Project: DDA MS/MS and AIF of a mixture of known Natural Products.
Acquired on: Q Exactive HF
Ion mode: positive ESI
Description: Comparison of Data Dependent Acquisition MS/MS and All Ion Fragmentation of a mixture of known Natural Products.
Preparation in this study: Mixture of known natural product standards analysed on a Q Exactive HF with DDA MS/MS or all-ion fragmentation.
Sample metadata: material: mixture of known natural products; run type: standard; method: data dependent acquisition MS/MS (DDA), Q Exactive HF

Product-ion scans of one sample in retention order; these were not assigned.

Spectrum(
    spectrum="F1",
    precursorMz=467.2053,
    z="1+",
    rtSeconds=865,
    ions={51.9105: 4, 51.9129: 2, 62.9824: 35, 198.9648: 93, 224.9443: 2, 242.9547: 44, 303.3330: 4, 311.0898: 47, 311.1295: 2, 355.0797: 68, 467.2053: 100}
)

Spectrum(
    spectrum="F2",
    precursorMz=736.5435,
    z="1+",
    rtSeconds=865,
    ions={57.0706: 14, 74.0971: 100, 159.9984: 23, 219.1416: 24, 303.3292: 9}
)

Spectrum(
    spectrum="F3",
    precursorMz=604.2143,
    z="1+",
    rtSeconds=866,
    ions={62.9824: 3, 95.0860: 4, 107.0864: 3, 109.0653: 2, 123.0807: 4, 151.0759: 4, 159.9982: 100, 198.9648: 12, 242.9546: 5, 303.3341: 3, 311.0903: 5, 355.0807: 10, 467.2056: 26, 468.2069: 6}
)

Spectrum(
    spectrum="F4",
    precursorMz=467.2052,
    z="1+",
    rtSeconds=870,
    ions={62.9824: 32, 108.9698: 5, 174.8301: 5, 198.9648: 93, 242.9548: 53, 303.3264: 15, 311.0897: 49, 355.0803: 73, 467.2045: 100}
)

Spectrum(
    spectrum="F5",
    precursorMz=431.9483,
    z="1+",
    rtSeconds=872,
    ions={90.9772: 4, 157.0897: 4, 158.0524: 9, 159.0250: 11, 159.9982: 100, 160.9800: 10, 161.9799: 9, 162.9890: 4, 219.1423: 3}
)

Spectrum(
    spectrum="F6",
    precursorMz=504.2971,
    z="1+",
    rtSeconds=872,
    ions={53.0152: 5, 60.0815: 100, 116.9292: 4, 159.9981: 15, 191.0557: 4, 197.9844: 5, 202.9628: 9, 220.9725: 7, 303.3236: 13}
)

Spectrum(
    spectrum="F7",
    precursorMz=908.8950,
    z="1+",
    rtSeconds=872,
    ions={71.9354: 3, 159.9982: 100, 161.0015: 3, 216.8290: 20, 295.9732: 8, 296.9748: 3, 297.0079: 8, 303.3070: 3, 303.3413: 5, 364.9939: 24, 385.1988: 2, 488.8422: 3}
)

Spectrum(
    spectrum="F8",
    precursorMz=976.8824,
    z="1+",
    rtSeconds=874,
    ions={90.9773: 4, 158.9644: 2, 159.9983: 100, 161.0021: 2, 219.1419: 6, 224.2528: 2, 226.9514: 8, 295.9736: 13, 296.9760: 4, 297.0086: 7, 303.3285: 3, 364.9952: 22, 496.1351: 2}
)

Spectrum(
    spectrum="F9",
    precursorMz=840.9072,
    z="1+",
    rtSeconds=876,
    ions={90.9771: 24, 96.0267: 3, 158.9645: 18, 159.9982: 100, 161.0021: 17, 219.0603: 6, 226.9516: 35, 227.9541: 3, 228.9560: 7, 295.9728: 18, 296.9762: 6, 297.0085: 3, 303.3210: 3, 362.9261: 4, 364.9938: 14}
)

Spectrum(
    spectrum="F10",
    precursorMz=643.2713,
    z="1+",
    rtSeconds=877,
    ions={303.3284: 10, 432.0865: 5, 455.3357: 10, 575.2847: 100}
)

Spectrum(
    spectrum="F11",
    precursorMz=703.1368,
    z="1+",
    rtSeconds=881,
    ions={90.9771: 36, 138.0293: 4, 158.9644: 27, 170.8919: 4, 226.9518: 42, 299.0929: 7, 345.0290: 9, 357.0298: 5, 373.0208: 14, 375.0389: 15, 385.0343: 100, 388.0083: 16, 389.0161: 9, 390.0255: 78, 398.0533: 5, 403.0337: 14, 486.0833: 5, 531.0933: 13, 638.1399: 4, 659.1422: 15}
)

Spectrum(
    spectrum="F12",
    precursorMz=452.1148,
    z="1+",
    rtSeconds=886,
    ions={58.0658: 21, 78.9771: 4, 137.9978: 6, 156.0080: 100, 156.0285: 5, 219.1369: 16, 219.1595: 5, 225.0082: 8, 250.9864: 8, 308.0454: 35, 377.0450: 63, 452.1137: 27}
)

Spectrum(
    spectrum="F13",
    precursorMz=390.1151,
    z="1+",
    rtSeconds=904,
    ions={233.8435: 5, 246.2878: 4, 267.0369: 5, 269.0159: 6, 283.0306: 100, 285.0463: 57, 301.0411: 6, 303.3174: 6}
)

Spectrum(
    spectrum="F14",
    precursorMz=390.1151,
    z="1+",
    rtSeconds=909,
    ions={104.1008: 5, 243.9403: 4, 266.9986: 7, 269.0143: 4, 283.0302: 100, 285.0124: 5, 285.0461: 54, 301.0409: 7}
)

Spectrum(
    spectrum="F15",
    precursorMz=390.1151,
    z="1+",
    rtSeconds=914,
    ions={73.0480: 6, 174.2008: 6, 247.2403: 6, 267.0004: 11, 267.0332: 7, 283.0304: 100, 285.0467: 59}
)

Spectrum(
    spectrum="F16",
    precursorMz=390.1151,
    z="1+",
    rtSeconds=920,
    ions={139.9808: 4, 267.0004: 5, 283.0302: 100, 285.0110: 9, 285.0448: 62, 301.0410: 6, 303.3263: 5}
)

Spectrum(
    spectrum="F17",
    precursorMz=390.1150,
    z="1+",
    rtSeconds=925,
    ions={65.0251: 4, 267.0015: 8, 267.0338: 9, 269.0128: 7, 283.0304: 100, 285.0460: 54, 301.0407: 8, 303.3159: 5, 328.7433: 5}
)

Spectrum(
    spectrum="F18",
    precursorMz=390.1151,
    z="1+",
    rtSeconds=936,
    ions={149.8574: 6, 269.0154: 5, 283.0306: 100, 285.0458: 74, 301.0430: 8, 303.3338: 8, 375.2569: 5, 382.9109: 5}
)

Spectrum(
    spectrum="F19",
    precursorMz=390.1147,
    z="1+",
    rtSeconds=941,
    ions={125.8948: 6, 143.1384: 5, 267.0006: 5, 267.0343: 6, 269.0160: 6, 279.7534: 5, 283.0300: 100, 285.0110: 8, 285.0460: 65, 301.0420: 8, 355.4388: 5}
)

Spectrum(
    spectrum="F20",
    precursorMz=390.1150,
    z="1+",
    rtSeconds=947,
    ions={98.9404: 4, 242.2085: 5, 266.9995: 6, 269.0159: 5, 283.0303: 100, 285.0101: 7, 285.0458: 50, 301.0398: 7}
)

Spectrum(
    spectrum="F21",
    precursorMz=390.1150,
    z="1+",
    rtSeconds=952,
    ions={131.8597: 4, 144.9336: 5, 188.8742: 5, 266.9981: 8, 269.0144: 6, 283.0306: 100, 285.0455: 57, 301.0397: 7, 303.3121: 7, 318.2851: 5}
)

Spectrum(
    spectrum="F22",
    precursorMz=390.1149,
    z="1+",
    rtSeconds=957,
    ions={111.9786: 5, 267.0044: 7, 283.0303: 100, 285.0459: 51, 301.0432: 6, 303.3344: 7, 327.2371: 5}
)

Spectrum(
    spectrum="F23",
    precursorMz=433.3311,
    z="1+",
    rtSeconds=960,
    ions={151.1035: 2, 151.9233: 2, 153.8453: 4, 156.1335: 4, 156.1499: 6, 157.0984: 7, 158.0482: 12, 158.0642: 3, 159.0143: 32, 159.0309: 15, 159.9980: 100, 160.9738: 15, 160.9907: 32, 161.9677: 3, 161.9844: 12, 162.9774: 6, 162.9948: 2, 163.9901: 6, 164.0076: 4, 166.0535: 4, 171.0554: 7, 172.1526: 3}
)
